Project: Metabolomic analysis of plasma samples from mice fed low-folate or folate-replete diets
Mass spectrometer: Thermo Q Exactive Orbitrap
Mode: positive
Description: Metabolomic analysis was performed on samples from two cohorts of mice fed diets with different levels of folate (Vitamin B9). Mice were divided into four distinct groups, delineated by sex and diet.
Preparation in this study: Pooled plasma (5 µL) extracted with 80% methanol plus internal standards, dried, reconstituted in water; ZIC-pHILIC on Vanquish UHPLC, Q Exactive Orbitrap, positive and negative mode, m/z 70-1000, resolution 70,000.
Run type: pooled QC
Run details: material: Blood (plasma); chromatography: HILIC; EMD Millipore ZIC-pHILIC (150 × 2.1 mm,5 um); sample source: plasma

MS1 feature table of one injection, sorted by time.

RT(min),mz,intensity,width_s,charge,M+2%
14.11,386.206,5.3e5,24,1,-
14.11,116.071,4.5e5,33,-,-
14.11,184.130,1.5e5,23,-,-
14.11,744.584,1.5e5,11,-,-
14.11,136.076,8.9e4,79,-,-
14.11,151.112,5.8e4,8,-,-
14.13,70.065,2.9e5,8,-,-
14.13,179.090,1.1e5,21,-,-
14.13,249.185,7.6e4,122,-,-
14.15,975.350,1.8e5,7,-,-
14.15,853.493,1.8e5,21,-,-
14.15,803.290,1.8e5,24,-,-
14.15,238.115,1.0e5,16,-,-
14.15,237.081,8.8e4,10,-,-
14.15,96.957,7.4e4,28,-,-
14.15,185.136,7.0e4,8,-,-
14.17,137.106,1.2e5,57,-,-
14.17,213.075,8.8e4,7,-,-
14.17,251.047,7.3e4,14,-,-
14.19,175.113,4.8e5,21,-,-
14.19,175.127,4.4e5,25,-,-
14.19,910.261,2.3e5,21,-,-
14.19,175.058,2.2e5,16,-,-
14.19,212.087,1.5e5,13,-,-
14.19,175.132,1.1e5,7,-,-
14.19,396.214,1.1e5,21,-,-
14.19,235.057,8.6e4,13,-,-
14.19,141.051,8.5e4,98,-,-
14.19,150.121,7.6e4,12,-,-
14.21,184.124,4.8e5,27,-,-
14.21,219.083,4.0e5,18,-,-
14.21,70.065,2.7e5,16,-,-
14.21,157.108,1.8e5,22,-,-
14.21,207.109,1.7e5,13,-,-
14.21,853.616,1.4e5,8,-,-
14.21,138.105,1.3e5,21,-,-
14.21,167.104,1.2e5,25,-,-
14.21,135.107,1.0e5,42,-,-
14.21,219.195,7.3e4,73,-,-
14.21,91.075,6.7e4,18,-,-
14.23,175.135,7.5e4,11,-,-
14.25,175.179,1.9e5,24,-,-
14.27,175.091,1.0e5,10,-,-
14.27,384.221,1.0e5,138,-,-
14.27,113.071,7.1e4,39,-,-
14.29,175.060,1.3e5,11,-,-
14.29,253.096,1.1e5,24,-,-
14.31,220.925,6.4e4,28,-,-
14.33,136.062,7.4e4,12,-,-
14.35,198.001,6.1e4,25,-,-
14.37,142.086,8.1e4,25,-,-
14.37,137.106,7.1e4,8,-,-
14.37,212.081,6.9e4,16,-,-
14.37,251.000,6.4e4,39,-,-
14.37,234.918,6.3e4,25,-,-
14.37,162.076,6.1e4,29,-,-
14.39,190.050,6.3e4,17,-,-
14.43,803.288,9.8e4,10,-,-
14.43,731.385,6.5e4,8,-,-
14.43,126.091,5.6e4,11,-,-
14.43,173.137,5.4e4,8,-,-
14.45,142.948,9.4e4,30,-,-
14.49,731.552,1.1e5,8,-,-
14.49,218.936,7.8e4,15,-,-
14.53,151.097,7.5e4,38,-,-
14.53,135.143,6.1e4,57,-,-
14.55,135.107,1.1e5,17,-,-
14.55,116.115,6.2e4,33,-,-
14.57,659.520,9.6e4,15,-,-
14.57,80.049,8.1e4,126,-,-
14.57,175.090,6.9e4,19,-,-
14.57,331.002,6.6e4,40,-,-
14.59,447.346,7.5e4,64,-,-
14.59,165.088,6.0e4,19,-,-
14.61,123.964,6.8e4,7,-,-
14.63,189.135,5.9e5,21,1,-
14.63,868.683,7.8e4,10,-,-
14.65,135.106,9.9e4,25,-,-
14.65,164.930,7.1e4,51,-,-
14.65,724.242,6.4e4,11,-,-
14.67,616.175,1.6e5,28,-,-
14.67,125.090,9.2e4,35,-,-
14.67,129.066,5.8e4,21,-,-
14.69,233.968,7.1e4,15,-,-
14.69,173.137,5.9e4,11,-,-
14.69,353.207,5.5e4,8,-,-
14.71,673.229,3.4e5,127,-,-
14.71,135.107,1.3e5,25,-,-
14.71,136.950,6.9e4,12,-,-
14.71,150.121,6.5e4,23,-,-
14.73,144.066,1.1e5,227,-,-
14.73,352.921,7.2e4,39,-,-
14.75,125.107,7.6e4,15,-,-
14.79,378.901,5.5e4,10,-,-
14.90,382.876,1.5e5,137,-,-
14.92,322.910,1.1e5,209,-,-
14.94,97.991,2.0e5,322,-,-
15.00,318.938,1.0e5,171,-,-
15.00,142.948,6.7e4,24,-,-
15.02,212.176,1.0e5,52,-,-
15.06,212.081,1.1e5,29,-,-
15.06,195.123,8.5e4,8,-,-
15.06,175.090,7.9e4,58,-,-
15.06,190.050,7.6e4,15,-,-
15.06,251.000,6.9e4,10,-,-
15.06,249.185,6.8e4,31,-,-
15.10,674.231,1.2e5,96,-,-
15.10,212.014,1.0e5,45,-,-
15.10,274.944,7.6e4,30,-,-
15.10,234.918,6.4e4,17,-,-
15.12,135.096,1.1e5,7,-,-
15.12,163.075,6.4e4,8,-,-
15.14,304.899,1.4e5,209,-,-
15.14,135.106,1.0e5,50,-,-
15.14,212.128,7.9e4,15,-,-
15.18,212.177,1.1e5,22,-,-
15.18,207.124,7.5e4,63,-,-
15.20,139.018,1.2e5,175,-,-
15.20,220.925,6.5e4,17,-,-
15.20,413.266,6.2e4,8,-,-
15.22,233.968,8.2e4,31,-,-
15.22,164.930,8.0e4,15,-,-
15.24,167.034,6.0e4,10,-,-
15.26,138.055,2.3e5,128,-,-
15.28,135.096,1.2e5,98,-,-
15.28,126.055,9.1e4,93,-,-
15.28,151.112,7.3e4,51,-,-
15.30,290.087,1.3e5,92,-,-
15.30,125.090,8.8e4,80,-,-
15.34,133.097,1.0e5,82,-,-
15.34,212.081,9.7e4,17,-,-
15.34,313.983,8.8e4,15,-,-
15.34,212.112,6.5e4,8,-,-
15.36,90.063,1.3e5,448,-,-
15.36,115.095,9.6e4,198,-,-
15.36,219.195,7.7e4,50,-,-
15.36,209.069,7.3e4,16,-,-
15.38,80.049,8.0e4,38,-,-
15.40,212.087,3.1e5,29,-,-
15.40,91.075,7.8e4,23,-,-
15.40,135.143,6.4e4,34,-,-
15.42,396.915,1.7e5,198,-,-
15.42,391.960,1.3e5,166,-,-
15.42,195.123,8.6e4,35,-,-
15.42,136.062,6.3e4,16,-,-
15.44,420.332,7.5e4,34,-,-
15.44,130.050,6.7e4,21,-,-
15.44,190.050,6.3e4,13,-,-
15.48,218.936,6.6e4,22,-,-
15.50,135.107,1.3e5,52,-,-
15.50,115.075,9.1e4,227,-,-
15.50,150.121,8.1e4,65,-,-
15.50,251.047,8.0e4,19,-,-
15.52,121.028,7.7e4,46,-,-
15.52,170.118,7.0e4,38,-,-
15.52,135.060,6.7e4,28,-,-
15.54,234.918,6.9e4,21,-,-
15.54,421.173,6.4e4,18,-,-
15.54,378.901,5.6e4,28,-,-
15.62,158.118,6.0e4,18,-,-
15.64,244.933,7.2e4,29,-,-
15.64,126.066,6.2e4,8,-,-
15.64,102.091,5.4e4,11,-,-
15.66,151.097,6.2e4,7,-,-
15.66,137.096,6.1e4,13,-,-
15.68,199.181,1.2e5,358,-,-
15.68,97.040,7.5e4,135,-,-
15.70,145.986,9.2e4,13,-,-
15.70,80.049,6.5e4,14,-,-
15.70,126.074,6.4e4,12,-,-
15.72,84.044,6.7e4,11,-,-
15.72,84.081,6.5e4,13,-,-
15.74,303.902,6.4e4,11,-,-
15.74,219.196,6.4e4,8,-,-
15.76,993.388,1.9e5,5,-,-
15.76,306.852,9.9e4,18,-,-
15.76,82.014,8.3e4,100,-,-
15.76,190.050,7.5e4,33,-,-
15.76,384.221,7.2e4,79,-,-
15.78,262.888,4.7e5,18,-,-
15.80,284.870,2.6e5,18,-,-
15.80,151.112,6.6e4,18,-,-
15.80,393.290,5.5e4,13,-,-
15.82,337.899,2.2e5,17,-,-
15.82,116.115,5.9e4,13,-,-
15.84,136.076,9.5e4,158,-,-
15.84,178.123,7.2e4,19,-,-
15.86,104.071,5.3e5,185,-,-
15.86,331.002,7.8e4,40,-,-
15.88,342.854,1.2e5,18,-,-
15.88,165.088,1.1e5,146,-,-
15.88,170.118,8.0e4,35,-,-
15.90,207.124,9.6e4,143,-,-
15.90,251.047,7.8e4,50,-,-
15.92,257.149,1.4e5,190,-,-
15.94,274.932,1.7e5,149,-,-
15.94,226.180,9.8e4,307,-,-
15.94,236.081,6.4e4,10,-,-
15.96,212.177,1.3e5,48,-,-
15.96,413.266,7.4e4,11,-,-
